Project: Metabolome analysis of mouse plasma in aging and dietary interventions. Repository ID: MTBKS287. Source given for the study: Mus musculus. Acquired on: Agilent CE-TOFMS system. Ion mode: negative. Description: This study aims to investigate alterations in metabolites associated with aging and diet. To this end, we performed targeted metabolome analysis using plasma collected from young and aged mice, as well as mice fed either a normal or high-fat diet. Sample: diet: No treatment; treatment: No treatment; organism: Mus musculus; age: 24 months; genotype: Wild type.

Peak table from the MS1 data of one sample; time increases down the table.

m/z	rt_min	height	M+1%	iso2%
119.746	26.05	1.0e4	-	-
120.409	26.05	4.6e3	-	-
60.918	26.05	2.5e3	-	-
92.588	26.05	1.5e3	-	-
60.311	26.06	5.1e3	-	-
118.072	26.07	1.9e3	-	-
96.974	26.09	1.7e3	-	-
121.760	26.09	1.5e3	-	-
58.714	26.12	4.2e3	-	-
118.332	26.12	2.0e3	-	-
194.984	26.12	2.0e3	-	-
121.496	26.12	1.8e3	-	-
123.994	26.12	1.8e3	-	-
61.564	26.12	1.7e3	-	-
61.619	26.13	1.6e3	-	-
92.163	26.14	4.8e3	-	-
58.834	26.14	4.2e3	-	-
61.090	26.14	3.2e3	-	-
121.651	26.14	1.8e3	-	-
118.819	26.14	1.7e3	-	-
137.044	26.14	1.6e3	-	-
92.292	26.15	2.9e3	-	-
121.574	26.15	1.7e3	-	-
118.603	26.16	1.9e3	-	-
121.837	26.16	1.5e3	-	-
60.167	26.19	6.9e3	-	-
92.219	26.21	3.7e3	-	-
60.718	26.21	3.3e3	-	-
106.022	26.21	1.9e3	-	-
60.614	26.22	3.7e3	-	-
118.654	26.22	1.9e3	-	-
121.804	26.22	1.5e3	-	-
59.923	26.23	8.0e3	-	-
120.173	26.23	7.3e3	-	-
144.991	26.23	1.9e3	-	-
61.546	26.23	1.7e3	-	-
121.176	26.24	2.4e3	-	-
118.812	26.24	1.8e3	-	-
118.591	26.26	2.0e3	-	-
121.561	26.28	1.9e3	-	-
58.732	26.29	4.2e3	-	-
60.655	26.29	3.3e3	-	-
92.314	26.30	2.8e3	-	-
59.896	26.31	8.5e3	-	-
118.060	26.32	2.0e3	-	-
60.148	26.33	8.4e3	-	-
118.908	26.34	1.6e3	-	-
96.970	26.35	1.8e3	-	-
58.919	26.36	4.1e3	-	-
60.804	26.36	2.9e3	-	-
59.851	26.38	9.4e3	-	-
120.173	26.38	8.1e3	-	-
122.042	26.38	2.7e3	-	-
60.166	26.39	6.8e3	-	-
118.135	26.39	2.3e3	-	-
124.040	26.39	1.5e3	-	-
120.703	26.40	3.2e3	-	-
194.984	26.40	1.8e3	-	-
61.958	26.40	1.5e3	-	-
59.824	26.41	9.3e3	-	-
61.815	26.41	1.5e3	-	-
62.028	26.42	2.5e3	-	-
120.601	26.44	3.5e3	-	-
123.994	26.45	1.8e3	-	-
60.316	26.46	5.2e3	-	-
120.997	26.46	2.6e3	-	-
58.515	26.46	2.6e3	-	-
92.426	26.46	2.0e3	-	-
119.931	26.48	7.2e3	-	-
194.989	26.48	1.9e3	-	-
92.191	26.49	3.9e3	-	-
61.090	26.49	3.1e3	-	-
60.093	26.50	9.9e3	-	-
119.962	26.50	6.9e3	-	-
121.541	26.50	1.7e3	-	-
92.409	26.51	2.2e3	-	-
118.452	26.51	2.0e3	-	-
120.173	26.52	7.6e3	-	-
92.280	26.52	3.0e3	-	-
96.974	26.52	1.6e3	-	-
92.163	26.53	7.8e3	-	-
58.678	26.53	4.0e3	-	-
121.638	26.53	1.7e3	-	-
61.637	26.53	1.6e3	-	-
118.844	26.54	1.7e3	-	-
682.021	26.55	1.9e3	-	-
121.368	26.56	2.0e3	-	-
120.799	26.58	3.0e3	-	-
60.763	26.58	3.0e3	-	-
60.863	26.58	2.8e3	-	-
121.471	26.59	1.9e3	-	-
144.991	26.60	1.9e3	-	-
118.376	26.61	2.0e3	-	-
118.965	26.61	1.7e3	-	-
61.090	26.62	3.0e3	-	-
61.573	26.62	1.7e3	-	-
92.504	26.64	1.9e3	-	-
123.994	26.65	1.9e3	-	-
118.705	26.65	1.8e3	-	-
59.824	26.67	9.8e3	-	-
123.990	26.67	1.9e3	-	-
60.718	26.69	3.2e3	-	-
118.553	26.69	1.9e3	-	-
61.738	26.69	1.6e3	-	-
118.167	26.71	2.2e3	-	-
121.471	26.71	1.8e3	-	-
60.365	26.72	4.8e3	-	-
60.406	26.72	4.7e3	-	-
118.287	26.72	2.1e3	-	-
59.725	26.73	1.2e4	-	-
118.806	26.73	1.7e3	-	-
61.186	26.74	2.4e3	-	-
121.182	26.75	2.5e3	-	-
118.023	26.75	2.0e3	-	-
121.394	26.75	1.9e3	-	-
60.637	26.77	3.6e3	-	-
120.173	26.78	7.7e3	-	-
121.227	26.78	2.4e3	-	-
118.635	26.78	1.8e3	-	-
96.970	26.78	1.6e3	-	-
59.941	26.81	7.6e3	-	-
120.767	26.81	3.0e3	-	-
61.445	26.81	1.8e3	-	-
91.035	26.81	1.7e3	-	-
61.090	26.82	3.1e3	-	-
61.163	26.82	2.5e3	-	-
61.181	26.82	2.4e3	-	-
61.720	26.83	1.5e3	-	-
61.792	26.83	1.5e3	-	-
119.899	26.84	7.7e3	-	-
92.191	26.84	4.3e3	-	-
60.121	26.85	9.3e3	-	-
60.387	26.87	4.6e3	-	-
106.022	26.87	1.8e3	-	-
119.969	26.88	6.7e3	-	-
58.661	26.88	3.8e3	-	-
94.992	26.88	1.5e3	-	-
59.851	26.90	9.3e3	-	-
61.418	26.91	1.9e3	-	-
118.958	26.91	1.7e3	-	-
61.350	26.92	2.1e3	-	-
60.777	26.93	3.0e3	-	-
61.090	26.97	3.0e3	-	-
122.042	26.99	3.0e3	-	-
60.166	27.01	7.0e3	-	-
58.905	27.01	4.3e3	-	-
60.600	27.01	3.5e3	-	-
118.927	27.01	1.8e3	-	-
120.383	27.02	5.1e3	-	-
121.323	27.02	2.2e3	-	-
120.173	27.03	7.4e3	-	-
120.345	27.03	5.0e3	-	-
92.510	27.03	1.9e3	-	-
96.974	27.03	1.7e3	-	-
60.293	27.04	5.3e3	-	-
60.573	27.05	3.6e3	-	-
120.754	27.05	3.1e3	-	-
61.637	27.05	1.7e3	-	-
118.959	27.07	1.7e3	-	-
61.582	27.07	1.7e3	-	-
118.844	27.07	1.6e3	-	-
60.392	27.08	4.5e3	-	-
77.022	27.09	1.8e3	-	-
61.673	27.10	1.6e3	-	-
60.519	27.11	3.8e3	-	-
118.743	27.11	1.8e3	-	-
59.923	27.12	7.9e3	-	-
58.803	27.12	4.4e3	-	-
120.818	27.12	2.9e3	-	-
120.958	27.12	2.6e3	-	-
118.097	27.12	1.9e3	-	-
60.845	27.17	2.6e3	-	-
61.263	27.17	2.1e3	-	-
118.363	27.17	1.9e3	-	-
61.555	27.17	1.7e3	-	-
120.760	27.18	3.1e3	-	-
118.073	27.18	1.9e3	-	-
60.184	27.19	7.0e3	-	-
92.493	27.19	1.9e3	-	-
120.537	27.20	4.0e3	-	-
120.511	27.20	3.9e3	-	-
60.818	27.20	3.0e3	-	-
118.559	27.20	1.8e3	-	-
60.166	27.21	7.1e3	-	-
60.909	27.21	2.6e3	-	-
123.990	27.21	1.9e3	-	-
60.121	27.22	8.9e3	-	-
61.090	27.22	3.4e3	-	-
60.148	27.23	7.3e3	-	-
120.173	27.24	7.7e3	-	-
59.725	27.26	1.2e4	-	-
59.891	27.27	8.7e3	-	-
58.678	27.28	4.1e3	-	-
120.959	27.28	2.6e3	-	-
118.971	27.29	1.9e3	-	-
120.677	27.30	3.3e3	-	-
61.181	27.31	2.4e3	-	-
118.395	27.31	2.0e3	-	-
92.133	27.32	8.9e3	-	-
118.927	27.32	1.9e3	-	-
